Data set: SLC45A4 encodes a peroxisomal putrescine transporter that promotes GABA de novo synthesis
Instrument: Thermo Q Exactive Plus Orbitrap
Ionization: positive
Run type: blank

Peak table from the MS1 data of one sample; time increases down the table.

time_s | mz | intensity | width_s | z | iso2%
30 | 140.999 | 3.2e4 | 29 | - | -
30 | 111.039 | 3.1e4 | 3 | - | -
30 | 296.206 | 3.0e4 | 5 | - | -
30 | 172.097 | 3.0e4 | 2 | - | -
30 | 231.099 | 2.4e4 | 3 | - | -
30 | 466.980 | 2.3e4 | 2 | - | -
30 | 267.171 | 2.9e4 | 3 | - | -
30 | 180.159 | 2.5e4 | 3 | - | -
31 | 486.995 | 3.5e4 | 25 | - | -
31 | 110.060 | 3.7e4 | 58 | - | -
31 | 209.153 | 3.4e4 | 16 | - | -
31 | 310.201 | 3.0e4 | 13 | - | -
31 | 381.934 | 2.5e4 | 4 | - | -
31 | 202.056 | 2.8e4 | 3 | - | -
31 | 414.953 | 2.8e4 | 4 | - | -
31 | 316.320 | 2.3e4 | 3 | - | -
32 | 164.115 | 2.7e4 | 2 | - | -
32 | 176.023 | 2.4e4 | 5 | - | -
32 | 257.099 | 3.6e4 | 42 | - | -
32 | 178.035 | 3.3e4 | 12 | - | -
32 | 296.918 | 2.6e4 | 6 | - | -
32 | 102.055 | 2.3e4 | 2 | - | -
32 | 115.118 | 3.8e4 | 13 | - | -
32 | 251.046 | 3.7e4 | 60 | - | -
32 | 142.122 | 2.9e4 | 5 | - | -
32 | 211.012 | 2.4e4 | 3 | - | -
33 | 281.929 | 3.1e4 | 5 | - | -
33 | 316.001 | 2.6e4 | 12 | - | -
33 | 229.198 | 2.6e4 | 4 | - | -
33 | 158.117 | 2.5e4 | 4 | - | -
33 | 218.153 | 3.2e4 | 24 | - | -
33 | 215.157 | 3.0e4 | 2 | - | -
33 | 520.917 | 2.8e4 | 6 | - | -
33 | 184.889 | 2.3e4 | 2 | - | -
34 | 270.278 | 2.7e4 | 4 | - | -
34 | 172.169 | 2.9e4 | 11 | - | -
34 | 101.116 | 2.7e4 | 2 | - | -
34 | 133.086 | 2.3e4 | 4 | - | -
35 | 133.101 | 3.1e4 | 23 | - | -
35 | 381.934 | 3.1e4 | 28 | - | -
35 | 249.206 | 2.7e4 | 7 | - | -
35 | 229.068 | 2.7e4 | 6 | - | -
35 | 155.106 | 2.6e4 | 2 | - | -
35 | 208.154 | 3.2e4 | 3 | - | -
35 | 181.133 | 2.4e4 | 4 | - | -
35 | 115.075 | 2.3e4 | 6 | - | -
35 | 152.100 | 2.6e4 | 8 | - | -
35 | 161.096 | 2.4e4 | 4 | - | -
36 | 215.977 | 3.3e4 | 21 | - | -
36 | 80.989 | 2.9e4 | 20 | - | -
36 | 371.919 | 2.7e4 | 6 | - | -
36 | 364.952 | 3.3e4 | 8 | - | -
36 | 289.292 | 2.9e4 | 6 | - | -
36 | 466.979 | 2.8e4 | 3 | - | -
36 | 80.948 | 2.6e4 | 2 | - | -
36 | 200.041 | 2.6e4 | 2 | - | -
36 | 344.227 | 2.4e4 | 6 | - | -
36 | 132.089 | 2.9e4 | 4 | - | -
37 | 186.185 | 3.0e4 | 4 | - | -
37 | 136.940 | 3.3e4 | 4 | - | -
37 | 292.284 | 2.9e4 | 9 | - | -
37 | 111.039 | 2.9e4 | 5 | - | -
37 | 182.009 | 2.7e4 | 10 | - | -
37 | 203.032 | 2.7e4 | 3 | - | -
37 | 503.976 | 2.6e4 | 7 | - | -
37 | 127.123 | 2.5e4 | 7 | - | -
37 | 80.050 | 2.9e4 | 12 | - | -
37 | 247.968 | 2.7e4 | 12 | - | -
37 | 296.206 | 2.7e4 | 8 | - | -
37 | 324.201 | 2.6e4 | 2 | - | -
37 | 103.087 | 2.5e4 | 4 | - | -
38 | 115.118 | 3.4e4 | 7 | - | -
38 | 242.961 | 3.1e4 | 8 | - | -
38 | 295.158 | 3.0e4 | 7 | - | -
38 | 213.969 | 2.8e4 | 11 | - | -
38 | 164.115 | 2.8e4 | 1 | - | -
38 | 156.149 | 2.7e4 | 3 | - | -
38 | 179.128 | 2.6e4 | 4 | - | -
38 | 424.962 | 2.6e4 | 3 | - | -
38 | 192.944 | 2.6e4 | 9 | - | -
38 | 215.157 | 3.1e4 | 10 | - | -
38 | 532.160 | 2.7e4 | 5 | - | -
38 | 381.109 | 2.7e4 | 6 | - | -
38 | 358.200 | 2.7e4 | 8 | - | -
38 | 225.195 | 2.5e4 | 4 | - | -
38 | 150.112 | 3.6e4 | 38 | - | -
38 | 178.035 | 3.3e4 | 3 | - | -
38 | 102.055 | 2.6e4 | 3 | - | -
38 | 602.920 | 2.4e4 | 4 | - | -
39 | 342.960 | 3.7e4 | 58 | - | -
39 | 84.081 | 2.6e4 | 8 | - | -
39 | 267.171 | 3.1e4 | 3 | - | -
40 | 218.107 | 2.5e4 | 5 | - | -
40 | 463.937 | 3.4e4 | 15 | - | -
40 | 80.948 | 2.6e4 | 4 | - | -
40 | 186.043 | 2.4e4 | 3 | - | -
40 | 138.091 | 3.0e4 | 5 | - | -
40 | 281.929 | 3.0e4 | 8 | - | -
40 | 142.122 | 2.8e4 | 7 | - | -
41 | 229.068 | 2.9e4 | 5 | - | -
41 | 180.159 | 2.3e4 | 2 | - | -
41 | 267.195 | 2.8e4 | 17 | - | -
42 | 140.999 | 3.2e4 | 8 | - | -
42 | 229.198 | 2.6e4 | 7 | - | -
42 | 152.100 | 2.5e4 | 4 | - | -
42 | 133.086 | 2.2e4 | 3 | - | -
42 | 213.930 | 3.1e4 | 36 | - | -
42 | 115.075 | 2.8e4 | 10 | - | -
42 | 296.170 | 2.7e4 | 3 | - | -
42 | 258.169 | 3.4e4 | 40 | - | -
42 | 445.382 | 2.5e4 | 4 | - | -
43 | 341.941 | 4.8e4 | 64 | - | -
43 | 200.041 | 2.5e4 | 2 | - | -
43 | 249.206 | 2.4e4 | 2 | - | -
43 | 382.968 | 5.0e4 | 66 | - | -
43 | 114.128 | 2.8e4 | 2 | - | -
43 | 132.065 | 2.6e4 | 10 | - | -
43 | 301.983 | 2.3e4 | 3 | - | -
43 | 135.080 | 2.3e4 | 3 | - | -
43 | 112.095 | 2.3e4 | 2 | - | -
43 | 161.096 | 2.3e4 | 4 | - | -
44 | 167.055 | 3.7e4 | 23 | - | -
44 | 172.097 | 3.4e4 | 13 | - | -
44 | 277.083 | 3.2e4 | 32 | - | -
44 | 312.362 | 2.5e4 | 3 | - | -
44 | 136.940 | 2.9e4 | 12 | - | -
44 | 316.001 | 2.8e4 | 3 | - | -
44 | 145.133 | 3.7e4 | 49 | - | -
44 | 286.248 | 2.8e4 | 7 | - | -
44 | 242.961 | 2.8e4 | 4 | - | -
44 | 342.238 | 2.6e4 | 6 | - | -
44 | 144.174 | 2.3e4 | 3 | - | -
45 | 296.206 | 3.2e4 | 2 | - | -
45 | 188.128 | 2.5e4 | 13 | - | -
45 | 329.243 | 2.4e4 | 3 | - | -
45 | 82.053 | 2.4e4 | 2 | - | -
45 | 156.149 | 3.7e4 | 10 | - | -
45 | 340.020 | 3.7e4 | 45 | - | -
45 | 182.982 | 2.7e4 | 3 | - | -
45 | 316.226 | 2.5e4 | 5 | - | -
45 | 172.979 | 2.4e4 | 2 | - | -
45 | 316.320 | 2.3e4 | 2 | - | -
45 | 186.185 | 2.3e4 | 2 | - | -
45 | 274.170 | 4.2e4 | 4 | - | -
45 | 169.133 | 3.5e4 | 56 | - | -
45 | 209.153 | 2.8e4 | 4 | - | -
45 | 140.999 | 2.8e4 | 4 | - | -
46 | 520.917 | 2.6e4 | 11 | - | -
46 | 180.159 | 2.4e4 | 4 | - | -
46 | 253.923 | 3.3e4 | 28 | - | -
46 | 162.005 | 2.5e4 | 2 | - | -
46 | 205.993 | 4.0e4 | 58 | - | -
46 | 138.091 | 3.1e4 | 4 | - | -
47 | 120.056 | 3.2e4 | 22 | - | -
47 | 371.919 | 3.2e4 | 10 | - | -
47 | 301.983 | 3.1e4 | 9 | - | -
47 | 117.139 | 2.8e4 | 4 | - | -
47 | 127.123 | 2.4e4 | 5 | - | -
47 | 578.959 | 3.4e4 | 23 | - | -
47 | 387.951 | 3.1e4 | 25 | - | -
47 | 142.122 | 2.6e4 | 2 | - | -
48 | 264.977 | 3.6e4 | 42 | - | -
48 | 266.174 | 3.8e4 | 33 | - | -
48 | 84.081 | 3.1e4 | 23 | - | -
48 | 270.278 | 2.8e4 | 6 | - | -
48 | 130.123 | 2.5e4 | 5 | - | -
48 | 223.173 | 4.3e4 | 59 | - | -
48 | 289.916 | 3.9e4 | 45 | - | -
48 | 310.200 | 3.2e4 | 19 | - | -
48 | 202.056 | 3.2e4 | 19 | - | -
48 | 114.128 | 2.7e4 | 2 | - | -
48 | 295.158 | 2.6e4 | 8 | - | -
49 | 106.997 | 4.2e4 | 53 | - | -
49 | 182.009 | 3.2e4 | 14 | - | -
49 | 229.198 | 3.1e4 | 12 | - | -
49 | 228.159 | 2.6e4 | 5 | - | -
49 | 229.235 | 2.4e4 | 6 | - | -
49 | 215.157 | 3.1e4 | 5 | - | -
49 | 322.005 | 2.5e4 | 6 | - | -
49 | 95.061 | 2.2e4 | 3 | - | -
49 | 230.247 | 2.8e4 | 16 | - | -
49 | 225.109 | 2.4e4 | 4 | - | -
50 | 200.946 | 3.9e4 | 48 | - | -
50 | 139.050 | 2.8e4 | 4 | - | -
50 | 227.069 | 2.2e4 | 2 | - | -
50 | 179.994 | 3.0e4 | 2 | - | -
50 | 270.278 | 2.6e4 | 2 | - | -
50 | 213.969 | 2.3e4 | 5 | - | -
50 | 213.109 | 3.4e4 | 55 | - | -
50 | 329.243 | 3.0e4 | 4 | - | -
50 | 316.001 | 2.7e4 | 8 | - | -
50 | 149.013 | 2.6e4 | 4 | - | -
50 | 266.005 | 2.6e4 | 3 | - | -
50 | 503.976 | 2.5e4 | 3 | - | -
50 | 358.011 | 2.4e4 | 3 | - | -
51 | 172.979 | 3.3e4 | 6 | - | -
51 | 133.086 | 2.9e4 | 4 | - | -
51 | 289.292 | 2.9e4 | 8 | - | -
51 | 300.113 | 2.5e4 | 2 | - | -
51 | 84.064 | 2.5e4 | 5 | - | -
